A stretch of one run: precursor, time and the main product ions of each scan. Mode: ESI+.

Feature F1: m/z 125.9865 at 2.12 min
(84.9584, 999)
(85.0072, 166)
(85.0861, 77)
(98.9175, 32)
(102.9663, 346)
(110.9827, 314)
(115.9701, 269)
(116.9635, 301)
(117.0388, 468)

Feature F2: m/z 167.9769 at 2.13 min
(84.9590, 539)
(86.9670, 497)
(105.9554, 290)
(105.9779, 362)
(110.0067, 285)
(116.9721, 430)
(121.9745, 150)
(124.0229, 259)
(125.9859, 642)
(130.9636, 290)
(139.9827, 316)
(140.9890, 150)
(144.0007, 513)
(144.9583, 176)
(149.9633, 554)
(159.9185, 233)
(162.0046, 269)
(167.9767, 999)

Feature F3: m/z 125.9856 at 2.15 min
(84.0676, 482)
(84.9594, 999)
(85.9594, 317)
(102.9684, 344)
(104.0161, 641)
(107.1396, 48)
(108.9582, 351)
(116.9808, 193)
(124.0473, 434)

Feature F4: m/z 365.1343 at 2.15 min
(160.9864, 337)
(172.0085, 251)
(243.1035, 351)
(257.2309, 377)
(263.0768, 318)
(267.8971, 265)
(273.8326, 232)
(274.0564, 337)
(275.1506, 265)
(285.0322, 265)
(298.8814, 337)
(302.9649, 271)
(313.0063, 304)
(321.0775, 284)
(322.8863, 199)
(343.9359, 278)
(348.0667, 265)
(365.1301, 999)

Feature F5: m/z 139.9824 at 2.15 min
(80.9435, 340)
(82.0264, 763)
(82.0455, 125)
(82.0617, 270)
(97.0342, 381)
(97.0675, 312)
(98.0573, 375)
(98.9531, 583)
(116.9665, 541)
(120.9753, 270)
(121.9723, 69)
(123.0815, 298)
(129.9757, 389)
(131.9758, 284)
(139.9815, 999)

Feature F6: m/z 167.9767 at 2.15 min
(84.9609, 903)
(89.0560, 363)
(105.0300, 267)
(105.9759, 318)
(123.0771, 286)
(125.9843, 395)
(126.9517, 293)
(143.9987, 509)
(144.9605, 293)
(146.0406, 369)
(147.0442, 325)
(148.0463, 331)
(149.9657, 331)
(151.0345, 318)
(151.0941, 388)
(152.9955, 293)
(157.0502, 388)
(167.9775, 999)

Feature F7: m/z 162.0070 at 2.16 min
(84.9578, 587)
(89.0785, 474)
(98.9729, 453)
(105.0326, 968)
(116.0472, 453)
(125.9874, 422)
(138.0512, 639)
(138.9872, 463)
(139.9806, 999)
(140.0322, 278)
(143.9745, 669)
(143.9975, 391)
(144.1105, 556)
(148.9744, 350)
(149.0060, 669)
(162.0031, 793)

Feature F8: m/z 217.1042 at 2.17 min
(97.1028, 134)
(149.0133, 144)
(155.9310, 13)
(166.1147, 170)
(172.9668, 44)
(175.9315, 62)
(181.0232, 85)
(183.0941, 103)
(186.9206, 80)
(187.0865, 59)
(188.0395, 13)
(191.0092, 126)
(212.0229, 95)
(217.1030, 999)

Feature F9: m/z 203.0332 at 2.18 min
(97.9952, 441)
(117.0001, 330)
(141.0882, 360)
(143.9979, 999)
(144.0972, 419)
(144.9925, 287)
(155.9931, 294)
(160.9947, 514)
(162.0090, 654)
(163.0027, 316)
(169.9729, 455)
(172.0815, 404)
(180.0283, 367)
(180.1121, 448)
(183.9372, 397)
(184.1017, 463)
(185.0903, 397)
(186.9696, 478)

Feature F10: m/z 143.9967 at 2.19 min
(84.9579, 999)
(97.9903, 390)
(99.0421, 457)
(102.9724, 580)
(108.0160, 666)
(108.0862, 485)
(115.9958, 380)
(120.0194, 333)
(121.9789, 666)
(122.0171, 533)
(125.0613, 428)
(125.0991, 485)
(125.9885, 323)
(131.9621, 552)
(136.0402, 447)
(140.0274, 552)
(143.9991, 447)

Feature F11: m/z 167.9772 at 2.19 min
(84.9594, 461)
(105.0304, 452)
(108.9375, 452)
(116.9635, 563)
(117.0388, 956)
(118.9935, 461)
(125.9894, 487)
(133.0559, 632)
(139.9838, 478)
(140.9913, 692)
(143.9966, 768)
(144.9603, 452)
(149.0254, 572)
(149.9638, 504)
(162.0096, 461)
(165.0299, 546)
(165.1142, 589)
(167.9763, 999)

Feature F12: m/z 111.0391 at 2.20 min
(79.0182, 543)
(87.0040, 512)
(88.0247, 807)
(88.8835, 56)
(91.0275, 448)
(97.0282, 879)
(99.0112, 799)
(109.0309, 999)

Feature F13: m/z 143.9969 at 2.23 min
(84.9596, 999)
(90.9876, 338)
(98.0120, 561)
(98.9769, 407)
(99.0461, 346)
(102.0364, 484)
(102.9704, 423)
(110.0150, 546)
(111.0407, 676)
(114.9596, 246)
(119.9605, 307)
(120.9818, 292)
(122.0241, 446)
(125.0890, 622)
(125.9848, 830)
(127.0345, 484)
(131.9634, 446)
(134.0118, 346)

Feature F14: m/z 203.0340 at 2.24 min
(84.9638, 438)
(98.0021, 423)
(109.9692, 467)
(143.9970, 999)
(145.0500, 350)
(155.0410, 314)
(157.1200, 387)
(157.9984, 241)
(160.9889, 416)
(162.0068, 481)
(162.9981, 379)
(163.0691, 328)
(167.0667, 277)
(176.9738, 284)
(179.1076, 438)
(180.0214, 335)
(188.9921, 357)
(190.1227, 532)

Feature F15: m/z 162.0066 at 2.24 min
(84.9596, 999)
(97.9923, 523)
(101.9480, 546)
(105.0346, 627)
(113.9599, 534)
(115.9637, 488)
(119.9736, 476)
(121.9700, 581)
(127.0525, 511)
(139.0997, 662)
(139.9854, 639)
(140.0321, 639)
(142.0912, 546)
(143.9990, 314)
(147.0466, 604)
(149.9759, 430)
(160.0744, 964)
(162.0096, 837)

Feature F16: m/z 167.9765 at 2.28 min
(84.9593, 999)
(98.9552, 260)
(104.9815, 254)
(105.0366, 318)
(109.9630, 260)
(124.0828, 329)
(125.9852, 866)
(126.9472, 271)
(126.9685, 341)
(126.9898, 294)
(142.0866, 318)
(143.9995, 393)
(144.9627, 687)
(147.0636, 266)
(148.9818, 358)
(154.0327, 421)
(166.0968, 393)
(167.9778, 878)

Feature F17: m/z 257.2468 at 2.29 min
(84.9598, 452)
(90.0533, 444)
(100.9948, 404)
(111.0163, 333)
(121.1044, 428)
(157.0802, 452)
(162.9753, 484)
(164.0762, 357)
(199.0498, 555)
(199.9821, 444)
(216.0077, 357)
(217.0755, 420)
(230.1617, 491)
(234.0661, 380)
(239.1503, 658)
(240.0813, 491)
(240.1429, 333)
(257.2499, 999)

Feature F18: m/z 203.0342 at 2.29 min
(84.9606, 680)
(127.0391, 425)
(130.0819, 563)
(143.9946, 914)
(144.1058, 659)
(148.0973, 521)
(157.9785, 436)
(162.0063, 999)
(167.9700, 563)
(174.0537, 510)
(178.9911, 659)
(179.0385, 404)
(184.0074, 478)
(185.0039, 361)
(189.1208, 436)
(191.1302, 595)
(195.0449, 478)
(203.0330, 531)

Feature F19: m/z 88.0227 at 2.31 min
(79.0161, 508)
(88.0234, 999)

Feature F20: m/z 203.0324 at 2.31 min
(81.0222, 190)
(84.9651, 150)
(88.0775, 394)
(97.9864, 251)
(125.1303, 469)
(130.0846, 292)
(139.0739, 326)
(139.9757, 272)
(143.9992, 999)
(144.1010, 394)
(144.9973, 217)
(149.0206, 156)
(162.0060, 693)
(170.0429, 116)
(178.9959, 306)
(179.0305, 306)
(193.0066, 387)

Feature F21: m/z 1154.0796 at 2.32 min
(233.0773, 999)
(233.1696, 181)
(234.0848, 418)
(333.0576, 167)
(559.0331, 138)
(638.7543, 127)
(648.4131, 130)
(659.9716, 144)
(660.9067, 164)
(668.0201, 176)
(749.2650, 124)
(791.9459, 155)
(811.5419, 158)
(811.6666, 158)
(914.1723, 124)
(916.8072, 161)
(950.8841, 150)
(1075.1381, 138)

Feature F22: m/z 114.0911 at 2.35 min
(113.0618, 211)
(113.9705, 174)
(114.0512, 145)
(114.0913, 999)
(114.1276, 162)

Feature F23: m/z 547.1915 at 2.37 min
(175.9869, 450)
(231.9084, 415)
(246.9095, 366)
(263.0285, 387)
(285.0692, 436)
(288.0781, 401)
(337.1027, 668)
(338.1116, 584)
(365.1347, 500)
(366.9896, 352)
(368.9957, 450)
(371.0724, 450)
(398.3975, 359)
(404.4962, 711)
(508.9101, 380)
(524.4877, 331)
(526.9932, 999)
(537.2913, 570)

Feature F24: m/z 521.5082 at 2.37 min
(212.9794, 213)
(247.9353, 235)
(277.0730, 243)
(288.0174, 278)
(306.8602, 221)
(362.9218, 221)
(399.6803, 256)
(403.9406, 217)
(453.2296, 221)
(498.4966, 999)
(498.5356, 217)
(498.9930, 460)
(499.4994, 256)
(507.5001, 235)
(507.9904, 217)
(509.5023, 235)
(510.0109, 374)
(519.2917, 239)

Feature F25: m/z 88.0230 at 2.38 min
(79.0179, 999)
(84.9578, 611)

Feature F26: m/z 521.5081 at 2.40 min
(171.0763, 560)
(249.0479, 476)
(268.8808, 598)
(281.1419, 570)
(285.8754, 504)
(299.0602, 495)
(300.8818, 551)
(309.9991, 486)
(314.1400, 476)
(320.9137, 448)
(330.0565, 523)
(365.0193, 448)
(366.1369, 439)
(410.0573, 458)
(474.9388, 439)
(498.4901, 999)
(498.9802, 541)
(505.6993, 598)

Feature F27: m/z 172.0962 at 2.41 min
(84.9589, 481)
(87.0468, 588)
(95.0488, 336)
(95.0856, 328)
(97.9687, 343)
(113.1019, 503)
(114.9724, 343)
(125.9868, 412)
(127.1085, 358)
(130.0076, 473)
(132.0012, 442)
(137.0462, 389)
(143.9960, 519)
(145.9373, 343)
(148.0029, 511)
(148.0368, 496)
(150.0149, 465)
(172.0928, 999)

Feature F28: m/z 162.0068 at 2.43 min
(84.9596, 283)
(101.9340, 351)
(105.0284, 189)
(108.0346, 290)
(118.9740, 34)
(119.0283, 452)
(121.9724, 425)
(138.9919, 243)
(139.9825, 223)
(143.9971, 999)
(145.0189, 283)
(145.1243, 304)
(160.0771, 412)

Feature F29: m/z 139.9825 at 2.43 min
(81.9429, 301)
(82.0239, 313)
(95.9737, 296)
(98.0731, 266)
(98.9527, 230)
(117.0281, 301)
(121.9764, 390)
(128.0293, 296)
(139.9833, 999)

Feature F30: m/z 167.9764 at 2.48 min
(84.9596, 243)
(85.9614, 259)
(124.0917, 301)
(125.0831, 280)
(125.9852, 613)
(126.9520, 338)
(126.9675, 539)
(127.0459, 275)
(127.9753, 518)
(139.0529, 391)
(143.9971, 507)
(144.9623, 248)
(145.0022, 296)
(149.9678, 481)
(153.0178, 270)
(157.1052, 418)
(158.0436, 254)
(167.9763, 999)

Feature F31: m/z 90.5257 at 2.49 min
(79.0173, 690)
(84.8772, 237)
(88.0225, 999)

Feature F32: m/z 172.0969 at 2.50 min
(81.9861, 494)
(84.9604, 999)
(87.0635, 421)
(88.0122, 389)
(116.9636, 368)
(125.9858, 957)
(130.0098, 452)
(132.0019, 568)
(144.9591, 589)
(148.0006, 768)
(150.0126, 515)
(152.9489, 536)
(154.9891, 558)
(155.1079, 725)
(155.9733, 505)
(160.0469, 631)
(165.9739, 515)
(172.1006, 925)

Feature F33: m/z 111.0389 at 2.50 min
(77.9979, 301)
(79.0173, 457)
(86.8985, 361)
(88.0237, 439)
(88.9229, 247)
(90.0061, 343)
(96.0079, 385)
(97.0285, 999)
(97.1263, 193)
(99.0125, 349)
(106.0353, 265)

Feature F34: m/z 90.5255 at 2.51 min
(79.0181, 999)
(87.0004, 249)
(88.0234, 930)
(88.0775, 51)
(89.0111, 313)

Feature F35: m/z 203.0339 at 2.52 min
(84.9596, 437)
(87.0468, 537)
(101.0597, 428)
(106.0272, 571)
(115.0322, 462)
(116.9636, 529)
(130.0893, 445)
(138.9638, 520)
(139.0412, 579)
(140.0087, 411)
(143.9951, 604)
(162.0042, 999)
(171.0660, 495)
(176.0371, 495)
(184.0775, 520)
(184.1126, 386)
(186.9996, 529)
(197.0046, 546)

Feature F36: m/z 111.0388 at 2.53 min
(79.0197, 808)
(87.0042, 861)
(88.0218, 999)
(92.9420, 489)
(97.0304, 606)
(99.0164, 563)
(99.9466, 627)
(100.0301, 351)

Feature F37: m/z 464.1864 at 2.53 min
(172.0923, 329)
(173.1029, 294)
(194.9311, 294)
(203.0472, 497)
(228.0612, 283)
(233.0788, 999)
(233.1211, 318)
(235.0832, 318)
(254.1049, 300)
(255.1086, 271)
(261.1232, 277)
(330.1867, 347)
(337.1450, 323)
(356.2226, 289)
(417.0724, 277)
(423.1197, 375)
(433.8899, 323)
(436.8021, 294)

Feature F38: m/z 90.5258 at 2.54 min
(76.5160, 390)
(79.0180, 420)
(79.5189, 353)
(81.5188, 292)
(88.0219, 999)
(88.1466, 207)
(88.5241, 384)
(90.5286, 731)

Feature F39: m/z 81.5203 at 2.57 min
(79.0169, 999)
(81.5206, 399)

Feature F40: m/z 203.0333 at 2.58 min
(93.0705, 577)
(97.9885, 533)
(130.0845, 566)
(141.9563, 777)
(143.9980, 932)
(144.0247, 588)
(144.9998, 555)
(160.9890, 655)
(161.0092, 488)
(162.0063, 577)
(164.0152, 477)
(174.0433, 633)
(179.0811, 733)
(180.0162, 999)
(180.0482, 599)
(181.0340, 511)
(191.0808, 677)
(198.1364, 644)

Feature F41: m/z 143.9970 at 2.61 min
(84.9582, 999)
(98.9710, 490)
(99.0462, 368)
(104.0097, 679)
(121.9636, 358)
(122.0196, 509)
(125.9854, 565)
(127.0480, 594)
(131.9576, 565)
(143.9940, 519)

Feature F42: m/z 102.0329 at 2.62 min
(79.0167, 434)
(82.0203, 136)
(83.0517, 111)
(84.9651, 73)
(87.9320, 153)
(88.0220, 999)
(88.0709, 92)
(88.0887, 31)
(88.1036, 61)
(91.0294, 111)
(91.1034, 27)
(92.1158, 55)
(97.0293, 273)
(100.0300, 246)

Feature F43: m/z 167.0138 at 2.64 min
(84.9597, 639)
(102.9644, 258)
(105.0368, 231)
(110.0944, 290)
(112.0325, 134)
(119.0890, 295)
(125.9870, 311)
(126.9696, 269)
(131.0706, 252)
(139.9805, 258)
(143.9955, 999)
(149.0252, 301)
(149.0740, 285)
(150.0149, 231)
(151.0969, 311)
(152.0355, 231)
(162.0072, 220)
(163.0247, 290)

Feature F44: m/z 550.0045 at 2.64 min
(115.9580, 331)
(161.0016, 381)
(229.9195, 525)
(289.0305, 338)
(337.1041, 683)
(338.7640, 345)
(379.2865, 316)
(395.9923, 539)
(402.0927, 345)
(469.9864, 374)
(471.4789, 439)
(479.1859, 359)
(517.9788, 510)
(519.0066, 769)
(526.9943, 999)
(527.4790, 374)
(527.5155, 446)
(531.5084, 446)

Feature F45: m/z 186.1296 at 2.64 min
(84.0294, 513)
(84.9559, 487)
(85.0293, 573)
(97.9924, 382)
(114.9703, 356)
(123.9854, 417)
(126.0818, 556)
(127.0996, 573)
(128.0157, 356)
(130.0143, 660)
(141.0977, 660)
(144.0008, 999)
(145.1024, 356)
(163.1124, 799)
(172.0982, 547)
(174.0574, 695)
(179.9841, 599)
(180.0188, 530)

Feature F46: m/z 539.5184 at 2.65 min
(150.9637, 308)
(229.9218, 303)
(240.7965, 436)
(250.9214, 361)
(254.1037, 356)
(343.1879, 335)
(352.9728, 425)
(386.4758, 313)
(390.1468, 324)
(411.9518, 335)
(451.5001, 298)
(470.5383, 388)
(498.4926, 999)
(498.9935, 584)
(507.4936, 489)
(508.5110, 446)
(509.9951, 324)
(521.0103, 313)

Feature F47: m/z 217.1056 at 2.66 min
(84.0804, 166)
(88.9529, 159)
(101.0587, 149)
(129.9826, 193)
(140.9985, 126)
(150.0222, 212)
(156.9606, 159)
(159.9689, 206)
(160.9941, 136)
(169.9859, 186)
(172.9565, 199)
(175.1124, 206)
(175.9817, 159)
(176.9722, 189)
(186.9887, 166)
(191.0230, 149)
(194.9700, 143)
(217.1035, 999)

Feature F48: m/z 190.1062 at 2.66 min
(84.9615, 251)
(85.1026, 251)
(87.0487, 204)
(97.9924, 303)
(98.9532, 218)
(106.0333, 218)
(125.9821, 256)
(126.9495, 227)
(130.0900, 691)
(132.9552, 260)
(139.9808, 227)
(149.9669, 535)
(166.9830, 279)
(167.0668, 251)
(167.9775, 516)
(171.9852, 275)
(172.0999, 208)
(190.1082, 999)

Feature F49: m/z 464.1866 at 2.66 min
(172.0977, 803)
(185.0445, 212)
(227.2063, 188)
(233.0775, 507)
(253.0139, 252)
(254.1039, 999)
(310.3810, 244)
(337.1084, 224)
(352.3009, 284)
(362.1950, 180)
(372.0076, 212)
(381.4464, 200)
(395.1660, 220)
(398.2389, 228)
(404.1765, 196)
(405.0923, 180)
(437.7541, 208)
(444.2464, 244)

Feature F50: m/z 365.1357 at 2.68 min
(145.0213, 185)
(158.9947, 198)
(172.0999, 195)
(206.1326, 148)
(227.1224, 191)
(228.0191, 181)
(248.0449, 185)
(254.8673, 142)
(282.0895, 142)
(295.8508, 195)
(297.7998, 181)
(301.0233, 158)
(307.1320, 191)
(308.8452, 158)
(309.9922, 139)
(323.2316, 185)
(328.0442, 178)
(365.1316, 999)

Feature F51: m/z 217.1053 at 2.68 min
(95.0837, 102)
(95.9990, 225)
(99.0383, 112)
(105.0322, 114)
(113.9599, 102)
(139.9570, 121)
(143.0670, 128)
(147.9861, 97)
(154.9396, 130)
(154.9866, 142)
(156.9830, 107)
(158.0560, 140)
(169.0437, 88)
(172.0936, 214)
(175.0151, 114)
(191.0615, 128)
(193.0039, 128)
(217.1066, 999)

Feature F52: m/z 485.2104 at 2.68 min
(145.0070, 222)
(172.0984, 999)
(173.0820, 206)
(174.1062, 206)
(254.1017, 714)
(289.0171, 210)
(307.2609, 214)
(310.0027, 202)
(334.2562, 222)
(347.9890, 234)
(386.2570, 278)
(401.2719, 262)
(405.8690, 194)
(442.9483, 218)
(449.0575, 194)
(449.5211, 254)
(457.6679, 262)
(483.1284, 218)

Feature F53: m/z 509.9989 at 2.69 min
(112.0851, 544)
(173.1029, 555)
(242.0044, 533)
(252.9411, 477)
(279.1254, 477)
(285.0525, 544)
(306.0354, 544)
(331.2207, 599)
(374.6929, 666)
(393.1529, 522)
(396.2536, 699)
(400.4360, 555)
(405.0643, 500)
(418.8079, 500)
(450.2590, 999)
(454.0216, 500)
(468.9010, 500)
(507.4939, 677)

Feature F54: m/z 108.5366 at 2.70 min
(84.9614, 749)
(97.0284, 680)
(97.9963, 472)
(99.9445, 583)
(103.9999, 999)

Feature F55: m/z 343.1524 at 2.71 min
(105.0324, 319)
(120.0804, 294)
(127.1086, 331)
(163.0776, 999)
(164.0252, 282)
(164.0813, 392)
(178.1218, 441)
(215.0240, 380)
(233.0785, 343)
(237.0626, 472)
(251.1640, 331)
(275.0514, 257)
(301.1371, 331)
(309.8837, 392)
(317.9963, 319)
(318.8762, 306)
(325.2485, 349)
(340.9411, 331)

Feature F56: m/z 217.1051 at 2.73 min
(105.0329, 89)
(109.0995, 102)
(128.0495, 102)
(144.1058, 132)
(159.0374, 94)
(159.9652, 148)
(161.9996, 132)
(169.9911, 113)
(177.0277, 142)
(177.9760, 113)
(179.0066, 83)
(183.1064, 166)
(185.9651, 121)
(191.1302, 145)
(197.0087, 105)
(198.0021, 134)
(213.7519, 161)
(217.1048, 999)

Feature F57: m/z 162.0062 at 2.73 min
(84.9615, 597)
(105.0345, 586)
(110.9891, 562)
(111.0393, 792)
(111.0770, 92)
(121.9680, 586)
(130.1255, 57)
(139.9799, 999)
(140.0064, 218)
(143.9960, 781)
(144.9926, 632)
(149.9784, 517)
(151.0492, 620)
(151.0663, 827)
(162.0047, 551)

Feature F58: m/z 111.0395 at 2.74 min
(77.9944, 403)
(79.0191, 999)
(84.9596, 434)
(87.0023, 155)
(88.0244, 403)
(96.0068, 434)
(97.0256, 875)
(98.9097, 124)
(99.0156, 674)
(100.0122, 341)
(102.8676, 333)
(111.0393, 372)

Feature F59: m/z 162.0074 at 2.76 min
(80.9507, 354)
(102.9685, 292)
(105.0346, 354)
(116.0195, 292)
(121.9724, 337)
(132.9805, 432)
(139.9803, 494)
(140.0276, 348)
(141.9800, 230)
(143.9269, 309)
(144.0006, 999)
(145.0070, 326)
(146.0023, 241)
(147.9789, 399)
(148.0611, 393)
(149.1299, 168)
(151.0664, 471)
(162.0078, 354)

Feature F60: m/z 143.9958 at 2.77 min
(84.9598, 999)
(109.0268, 386)
(109.0662, 491)
(116.9701, 386)
(117.0668, 421)
(121.9646, 394)
(122.0167, 315)
(124.8636, 175)
(125.9865, 771)
(132.9919, 44)

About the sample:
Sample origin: Homo sapiens
Acquired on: maXis (Bruker Daltonics maXis series)
Preparation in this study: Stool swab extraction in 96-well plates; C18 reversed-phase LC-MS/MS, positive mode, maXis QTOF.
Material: human stool
Project: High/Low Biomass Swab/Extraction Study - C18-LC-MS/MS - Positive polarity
